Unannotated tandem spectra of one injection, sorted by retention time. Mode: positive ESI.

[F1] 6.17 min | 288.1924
strong (>30%): 175.061 286.179 288.194
medium (5-30%): 146.062 147.064 159.064 186.055 188.071 202.076
weak (<5%): 187.062

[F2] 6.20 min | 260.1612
strong (>30%): 175.062 260.164
medium (5-30%): 92.060 146.054 152.026 172.074 183.064 186.058 188.068 258.177

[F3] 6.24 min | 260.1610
strong (>30%): 175.063 260.164
medium (5-30%): 130.062 147.066 157.065 159.066 176.073 186.054 188.064 198.090

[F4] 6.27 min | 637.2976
strong (>30%): 337.022 393.089 581.245
medium (5-30%): 147.117 239.049 338.020 394.088 525.187 582.248 583.255

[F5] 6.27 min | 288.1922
strong (>30%): 175.063 186.055 286.181
medium (5-30%): 147.071 162.057 177.073 187.060 188.074 201.083 202.085

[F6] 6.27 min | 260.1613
strong (>30%): 147.068 175.062 260.165
medium (5-30%): 104.059 146.056 186.060 188.075 190.081 212.110 258.190

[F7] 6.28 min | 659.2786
strong (>30%): 255.086 260.171 313.113 344.165 347.056 391.192 395.103 402.319 404.137 640.315

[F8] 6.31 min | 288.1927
strong (>30%): 175.063 186.055 286.183 288.196
medium (5-30%): 146.050 147.065 159.068 174.056 187.059 188.069

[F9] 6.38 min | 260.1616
strong (>30%): 175.063 188.064
medium (5-30%): 134.051 146.063 171.064 189.072 190.090 190.996 202.085 236.943

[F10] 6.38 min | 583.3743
strong (>30%): 239.161 437.323 583.380
medium (5-30%): 247.167 270.180 286.175 287.168 385.223 386.222 438.329

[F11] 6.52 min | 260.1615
strong (>30%): 147.067 175.061 176.066 188.072
medium (5-30%): 92.060 130.059 132.081 146.057 148.075 186.058

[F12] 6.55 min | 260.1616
strong (>30%): 175.061 260.164
medium (5-30%): 146.067 147.067 159.068 176.064 186.060 188.070 200.114
weak (<5%): 258.159

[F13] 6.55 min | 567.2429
strong (>30%): 294.060
medium (5-30%): 247.244 248.240 265.253 266.061 266.245 285.302 295.060 567.249
weak (<5%): 97.102

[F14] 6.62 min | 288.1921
strong (>30%): 175.061 186.054 286.181 288.195
medium (5-30%): 147.067 159.062 176.062 184.073 188.067 189.072

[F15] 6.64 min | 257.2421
strong (>30%): 175.059 186.065
medium (5-30%): 132.044 146.057 147.065 159.060 174.051 184.126 188.065 241.161

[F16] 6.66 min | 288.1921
strong (>30%): 175.061 186.055 286.179 288.195
medium (5-30%): 146.057 159.067 162.057 174.051 184.074 188.070

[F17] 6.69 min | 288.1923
strong (>30%): 175.060 286.182 288.196
medium (5-30%): 172.073 174.056 176.065 186.054 187.057 188.074 198.093

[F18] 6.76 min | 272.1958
strong (>30%): 159.066 160.067 184.073 185.083 270.183
medium (5-30%): 168.084 171.055 173.084 198.087 214.120

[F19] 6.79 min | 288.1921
strong (>30%): 175.062 186.055 286.180 288.193
medium (5-30%): 146.061 147.064 159.067 174.053 187.054 188.066

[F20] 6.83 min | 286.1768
strong (>30%): 175.063 186.055 286.178
medium (5-30%): 130.066 146.056 147.065 174.052 187.055 188.070 202.085

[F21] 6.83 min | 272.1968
strong (>30%): 172.076 272.201
medium (5-30%): 146.057 159.067 167.135 183.064 184.076 185.077 186.053 270.187

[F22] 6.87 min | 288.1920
strong (>30%): 175.061 186.053 286.178
medium (5-30%): 146.060 158.060 159.063 187.051 188.069 200.075 270.187

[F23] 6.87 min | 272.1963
strong (>30%): 159.066 184.074 270.185 272.198
medium (5-30%): 144.038 168.092 172.070 175.047 186.068 228.166

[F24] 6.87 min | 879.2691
strong (>30%): 471.103 473.101
medium (5-30%): 116.052 172.114 472.107 474.097

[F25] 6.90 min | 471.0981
strong (>30%): 172.112
medium (5-30%): 116.053 134.990 173.112 174.115 187.113 270.029 288.021 307.163 348.232

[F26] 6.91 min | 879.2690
strong (>30%): 471.104 473.099
medium (5-30%): 116.052 128.135 172.116 286.027 472.107 474.103
weak (<5%): 173.119

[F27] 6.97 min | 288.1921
strong (>30%): 175.062 186.054 286.178 288.195
medium (5-30%): 147.062 172.073 176.070 188.071 201.079
weak (<5%): 189.074

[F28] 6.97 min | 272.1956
strong (>30%): 184.077 270.187 272.200
medium (5-30%): 146.060 159.063 160.075 172.075 175.062 185.085 186.086

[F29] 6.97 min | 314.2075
strong (>30%): 314.211
medium (5-30%): 130.066 132.044 156.044 171.105 175.061 176.064 188.069 189.079 202.094

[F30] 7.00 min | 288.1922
strong (>30%): 175.062 186.053 286.180 288.194
medium (5-30%): 146.059 176.063 188.070 200.074
weak (<5%): 162.051 196.068

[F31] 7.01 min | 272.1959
strong (>30%): 159.067 270.178 272.198
medium (5-30%): 160.068 172.072 173.077 175.063 184.074 185.075 187.070

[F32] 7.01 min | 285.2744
strong (>30%): 175.058 186.055
medium (5-30%): 146.056 147.062 159.065 174.051 184.080 187.054 200.072 214.087

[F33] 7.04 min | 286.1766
strong (>30%): 175.061 186.055 286.180
medium (5-30%): 146.059 147.071 174.056 176.066 188.067 198.088 200.079

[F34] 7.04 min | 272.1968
strong (>30%): 159.067 172.075 184.074 185.085 270.189
medium (5-30%): 147.063 154.060 160.071 175.059 188.079

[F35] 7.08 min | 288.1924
strong (>30%): 175.062 186.055 286.181 288.196
medium (5-30%): 146.057 147.067 176.062 188.067 202.077
weak (<5%): 159.070

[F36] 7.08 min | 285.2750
strong (>30%): 175.061 186.054
medium (5-30%): 146.061 159.066 174.054 176.069 183.055 187.059 188.072 201.074

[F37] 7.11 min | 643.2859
strong (>30%): 643.292
weak (<5%): 93.065 213.113 225.056 235.043 260.161 283.275 314.218 387.210 586.308

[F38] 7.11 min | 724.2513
strong (>30%): 683.231 684.235 685.225
medium (5-30%): 333.032 359.046 399.076 415.108 667.201 668.206 686.224

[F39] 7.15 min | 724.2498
strong (>30%): 683.229 685.227
medium (5-30%): 435.115 667.201 668.196 669.209 684.234 686.234 721.351 721.473

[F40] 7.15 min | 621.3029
strong (>30%): 223.051 271.205 279.112 397.063 453.126 509.187
medium (5-30%): 241.062 280.117 335.174 510.191

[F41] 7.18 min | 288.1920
strong (>30%): 175.061 186.055 286.181 288.195
medium (5-30%): 146.061 176.066 188.070 189.073 200.067 202.085

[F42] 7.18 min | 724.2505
strong (>30%): 683.231 684.232 685.230
medium (5-30%): 333.033 399.072 415.110 433.116 667.203 669.198 686.231

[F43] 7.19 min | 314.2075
strong (>30%): 146.055 147.063 159.068 174.049 175.061 186.051 188.074 200.069 312.202 312.320

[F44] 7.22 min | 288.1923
strong (>30%): 175.062 186.053 286.181
medium (5-30%): 146.059 147.063 159.068 176.066 187.059 188.070 202.086

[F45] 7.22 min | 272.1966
strong (>30%): 159.067 184.073 270.187
medium (5-30%): 145.055 172.078 175.060 183.078 185.079 198.091 256.065

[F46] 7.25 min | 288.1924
strong (>30%): 175.062 186.057 286.181
medium (5-30%): 146.061 147.066 159.064 162.058 176.067 188.070 202.086

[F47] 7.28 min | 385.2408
strong (>30%): 160.994 273.122 385.245
medium (5-30%): 102.011 118.972 274.127 275.118
weak (<5%): 162.988

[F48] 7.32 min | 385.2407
strong (>30%): 102.011 160.993 273.120 385.246
medium (5-30%): 118.973 162.987 274.122 275.113

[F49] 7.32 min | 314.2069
strong (>30%): 146.057 175.060 188.070 314.211
medium (5-30%): 159.065 174.053 176.069 186.057 189.078 230.115

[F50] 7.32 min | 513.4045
strong (>30%): 172.110 257.218 258.139 260.150 373.216 380.268 455.873 510.337 510.834 511.390

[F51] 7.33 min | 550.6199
strong (>30%): 298.348
medium (5-30%): 202.084 216.148 230.152 240.142 254.180 270.176 288.086 487.318 547.391

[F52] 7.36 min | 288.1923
strong (>30%): 175.062 286.181 288.196
medium (5-30%): 146.056 159.069 176.067 186.056 188.068 198.097
weak (<5%): 187.057

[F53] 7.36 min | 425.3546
strong (>30%): 423.330 425.359
medium (5-30%): 343.136
weak (<5%): 120.977 203.028 224.048 289.018 407.287

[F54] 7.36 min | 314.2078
strong (>30%): 175.061 314.210
medium (5-30%): 67.049 130.052 159.068 174.053 184.089 188.067 201.078 312.191

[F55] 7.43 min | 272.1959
strong (>30%): 159.068 172.076 184.077 270.183
medium (5-30%): 146.055 160.067 175.064 183.107 185.082 186.074

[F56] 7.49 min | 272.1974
strong (>30%): 159.064 172.075 184.072 270.184 272.200
medium (5-30%): 160.066 173.084 175.060 185.076 186.089

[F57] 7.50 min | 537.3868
strong (>30%): 537.391
medium (5-30%): 140.042 177.076 446.247 467.375 491.491 497.287 522.401 533.811 534.312

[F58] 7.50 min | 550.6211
strong (>30%): 550.624
medium (5-30%): 86.098 93.071 260.159 298.345 310.208 315.099 377.240 495.271

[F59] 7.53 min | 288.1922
strong (>30%): 175.064 186.054 286.179 288.196
medium (5-30%): 146.058 147.068 176.064 188.068 198.092 216.102

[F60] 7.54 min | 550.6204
strong (>30%): 550.625
medium (5-30%): 130.153 139.146 238.249 298.347 467.570 506.715 547.343 548.492 548.866

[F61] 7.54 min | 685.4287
strong (>30%): 685.437
medium (5-30%): 445.979 539.365 615.446 637.414
weak (<5%): 537.398 601.985 607.393 609.389 618.518

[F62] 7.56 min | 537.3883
strong (>30%): 537.395
weak (<5%): 260.088 336.802 363.163 369.213 370.217 497.403 534.329 535.340 535.733

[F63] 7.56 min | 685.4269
strong (>30%): 685.434
weak (<5%): 154.084 174.053 286.167 441.187 495.245 497.284 538.374 552.324 610.397

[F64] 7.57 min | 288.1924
strong (>30%): 288.196
medium (5-30%): 144.046 146.056 147.068 159.068 175.062 176.072 186.054 188.072 286.182

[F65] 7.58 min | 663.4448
strong (>30%): 383.132 439.204 495.264 496.271 551.326 607.390
medium (5-30%): 327.077 384.137 552.340 639.379

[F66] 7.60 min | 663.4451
strong (>30%): 383.140 439.205 495.267 496.274 551.329 552.330 607.389
medium (5-30%): 440.203 608.396 663.453

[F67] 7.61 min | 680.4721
strong (>30%): 439.206 495.262 551.329 552.334 607.395 608.392
medium (5-30%): 383.143 440.207 496.265 663.456

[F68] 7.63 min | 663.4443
strong (>30%): 439.204 440.207 495.265 496.268 551.331 552.329 607.394
medium (5-30%): 383.135 497.271 608.395

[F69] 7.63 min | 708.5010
strong (>30%): 439.201 495.268 551.324 607.395
medium (5-30%): 440.209 496.267 539.380 608.387 609.402 663.453

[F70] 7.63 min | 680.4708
strong (>30%): 439.204 495.266 551.327 607.394 608.396 664.467
medium (5-30%): 383.138 440.206 496.271 663.461

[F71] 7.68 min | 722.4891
strong (>30%): 685.434 686.430
medium (5-30%): 384.180 439.205 440.211 495.264 496.293 551.328 607.386 663.468

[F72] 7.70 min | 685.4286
strong (>30%): 685.438
weak (<5%): 135.086 440.195 497.267 540.415 609.388 618.521 642.249 669.756 674.019

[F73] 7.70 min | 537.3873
strong (>30%): 226.896 233.112 301.192 320.109 332.133 471.339 533.326 535.315

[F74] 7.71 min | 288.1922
strong (>30%): 175.060 186.054 286.181 288.192
medium (5-30%): 159.052 174.052 187.061 188.075 201.079 270.186

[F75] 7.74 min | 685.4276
strong (>30%): 685.435
medium (5-30%): 173.112 209.168 226.954 364.183 429.100 525.276 552.365 557.380 617.487

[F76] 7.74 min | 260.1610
strong (>30%): 175.062 260.165
medium (5-30%): 146.062 147.065 159.068 176.073 186.055 188.071
weak (<5%): 171.105 173.070

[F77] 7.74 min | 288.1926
strong (>30%): 286.179 288.197
medium (5-30%): 159.068 162.055 174.053 175.060 176.068 186.054 188.067
weak (<5%): 202.093

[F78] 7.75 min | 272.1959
strong (>30%): 272.198
medium (5-30%): 94.064 159.066 172.070 182.082 184.077 185.084 186.102 270.188 270.321

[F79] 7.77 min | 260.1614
strong (>30%): 175.063
medium (5-30%): 146.060 147.066 159.071 176.068 186.056 188.070 189.074 201.108 258.147

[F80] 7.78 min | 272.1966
strong (>30%): 159.069 172.075 184.077 270.184
medium (5-30%): 168.079 175.056 185.089 186.082 200.089 257.117

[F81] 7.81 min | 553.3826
strong (>30%): 313.178 550.630 551.630
medium (5-30%): 211.091 263.198 270.188 272.161 286.186 314.181 553.386

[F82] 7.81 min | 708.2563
strong (>30%): 667.241 668.246 669.237
medium (5-30%): 299.032 317.046 333.064 383.091 651.213 653.210 670.239

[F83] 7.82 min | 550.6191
strong (>30%): 550.626
medium (5-30%): 212.138 286.184 298.358 300.354 313.181
weak (<5%): 258.140 383.171 481.275 548.614

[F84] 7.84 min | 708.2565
strong (>30%): 667.237 669.237
medium (5-30%): 299.024 317.037 333.060 383.080 433.117 651.210 653.207 668.246

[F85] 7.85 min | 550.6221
strong (>30%): 550.630
medium (5-30%): 183.211 226.945 268.169 286.178 288.195 296.335 298.344 313.181 381.177

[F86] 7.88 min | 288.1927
strong (>30%): 175.061 186.054 286.179 288.196
medium (5-30%): 146.059 174.057 176.065 187.052 188.074 198.089

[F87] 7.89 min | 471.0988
strong (>30%): 172.117
medium (5-30%): 116.052 117.055 171.138 175.114 184.896 204.082 297.080 469.319 469.528

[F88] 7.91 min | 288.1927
strong (>30%): 175.060 186.055 286.182 288.197
medium (5-30%): 159.068 174.054 184.075 188.069 189.075 202.082

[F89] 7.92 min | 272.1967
strong (>30%): 159.069 160.067 172.076 184.072 185.077 186.080 270.191
medium (5-30%): 175.052 187.096 199.105

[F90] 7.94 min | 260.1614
strong (>30%): 175.061 260.164
medium (5-30%): 146.058 147.066 159.064 186.059 188.069 189.073 258.151
weak (<5%): 176.078

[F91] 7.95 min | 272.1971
strong (>30%): 159.067 172.074 270.187 272.198
medium (5-30%): 146.057 147.075 168.084 173.073 184.076 186.086

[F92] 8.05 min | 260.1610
strong (>30%): 159.067 175.061
medium (5-30%): 146.056 158.058 172.070 176.068 186.063 188.071 190.090 258.160

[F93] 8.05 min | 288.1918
strong (>30%): 186.054 286.181 288.194
medium (5-30%): 146.055 147.067 159.070 175.062 176.061 188.069 189.072

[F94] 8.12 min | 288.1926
strong (>30%): 175.060 186.056 188.067 286.183
medium (5-30%): 147.065 159.064 176.073 184.074 187.056 189.069

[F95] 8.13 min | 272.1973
strong (>30%): 270.183 272.199
medium (5-30%): 159.066 160.067 168.081 172.075 175.067 184.073 185.084 186.091

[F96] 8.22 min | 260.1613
strong (>30%): 175.061 260.164
medium (5-30%): 146.056 147.067 158.061 159.066 176.065 186.053 188.069 202.085

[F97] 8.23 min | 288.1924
strong (>30%): 175.062 286.179 288.195
medium (5-30%): 146.062 159.071 162.050 186.054 188.063
weak (<5%): 187.070 202.090

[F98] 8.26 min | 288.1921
strong (>30%): 175.061 286.179 288.195
medium (5-30%): 146.065 147.066 174.055 176.065 186.059 188.070 200.069

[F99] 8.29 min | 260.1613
strong (>30%): 146.058 175.060
medium (5-30%): 147.071 159.063 160.072 163.057 186.052 187.097 188.073 189.076

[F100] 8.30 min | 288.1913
strong (>30%): 175.062 186.055 286.180 288.195
medium (5-30%): 146.060 184.069 188.073 189.072 198.091 202.086

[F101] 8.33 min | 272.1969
strong (>30%): 159.067 272.201
medium (5-30%): 120.047 161.077 172.074 184.075 185.082 193.933 202.076 270.190

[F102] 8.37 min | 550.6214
strong (>30%): 168.010 287.178 296.313 298.352 318.368 395.216 428.995 542.805 547.314

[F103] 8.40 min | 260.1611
strong (>30%): 175.060 260.163
medium (5-30%): 147.068 158.057 159.065 176.066 186.056 188.067 258.158
weak (<5%): 146.062

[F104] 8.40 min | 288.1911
strong (>30%): 175.063 176.069 186.054 188.067 286.180
medium (5-30%): 147.068 172.074 184.073 187.060 202.087

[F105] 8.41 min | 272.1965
strong (>30%): 184.078 270.185 272.200
medium (5-30%): 158.059 159.064 172.075 173.085 175.061 185.082 186.091

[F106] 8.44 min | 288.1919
strong (>30%): 286.181 288.196
medium (5-30%): 146.058 175.063 176.066 186.055 188.072
weak (<5%): 147.067 159.074 187.068

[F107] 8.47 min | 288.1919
strong (>30%): 175.061 186.056 188.074 286.182
medium (5-30%): 146.062 147.066 172.075 187.057 189.074 200.073

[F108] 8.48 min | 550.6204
strong (>30%): 102.124 193.081 216.103 285.292 289.203 296.336 298.352 336.172 353.391 547.421

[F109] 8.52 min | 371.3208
strong (>30%): 268.264
medium (5-30%): 111.112 120.060 324.321 368.395
weak (<5%): 85.102 211.192 269.281 369.409

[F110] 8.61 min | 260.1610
strong (>30%): 175.061 260.165
medium (5-30%): 118.064 147.068 162.975 186.062 188.070 193.071 200.105 216.889

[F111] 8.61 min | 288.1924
strong (>30%): 186.057 286.180 288.192
medium (5-30%): 172.074 175.059 185.078 188.068 200.069 202.084 235.170

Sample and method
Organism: Pseudomonas aeruginosa
Mass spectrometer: microTOF LC
Genotype: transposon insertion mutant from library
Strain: PA14
Extract: ethyl acetate/methanol
Study: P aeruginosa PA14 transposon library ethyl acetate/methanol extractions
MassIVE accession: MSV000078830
